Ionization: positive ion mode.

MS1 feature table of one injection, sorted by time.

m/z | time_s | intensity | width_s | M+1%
668.113 | 229 | 3.7e1 | 3 | -
792.240 | 230 | 1.6e2 | 3 | -
649.212 | 230 | 1.6e2 | 2 | -
673.120 | 230 | 1.5e2 | 3 | -
1186.321 | 230 | 1.5e2 | 3 | 112
1059.241 | 230 | 1.5e2 | 3 | 52
1379.384 | 230 | 1.3e2 | 2 | 89
378.020 | 230 | 1.3e2 | 3 | 35
599.151 | 230 | 1.1e2 | 3 | 42
418.170 | 230 | 1.0e2 | 4 | -
1572.440 | 230 | 9.3e1 | 2 | 100
612.181 | 230 | 8.0e1 | 3 | -
432.178 | 230 | 7.7e1 | 3 | -
813.258 | 230 | 6.6e1 | 3 | -
793.230 | 230 | 6.5e1 | 3 | -
711.226 | 230 | 6.4e1 | 2 | -
799.696 | 230 | 6.1e1 | 3 | -
414.584 | 230 | 6.1e1 | 3 | -
775.244 | 230 | 5.7e1 | 3 | -
1058.246 | 230 | 5.3e1 | 3 | -
1381.383 | 230 | 5.2e1 | 3 | -
662.109 | 230 | 4.2e1 | 4 | -
952.325 | 230 | 3.9e1 | 3 | -
797.211 | 230 | 1.4e2 | 4 | -
145.048 | 230 | 1.2e2 | 3 | -
1212.286 | 230 | 1.1e2 | 3 | -
602.089 | 230 | 9.5e1 | 3 | -
163.059 | 230 | 8.1e1 | 4 | -
415.083 | 230 | 7.7e1 | 3 | -
739.204 | 230 | 7.5e1 | 6 | -
326.116 | 230 | 5.9e1 | 2 | -
573.130 | 230 | 5.0e1 | 3 | -
487.050 | 231 | 1.1e2 | 4 | -
373.114 | 231 | 7.1e1 | 4 | -
331.114 | 231 | 4.8e1 | 5 | -
505.178 | 231 | 3.9e1 | 5 | -
174.968 | 231 | 5.3e1 | 5 | -
385.111 | 232 | 6.5e1 | 5 | -
561.170 | 232 | 6.5e1 | 3 | -
889.166 | 232 | 5.0e1 | 4 | -
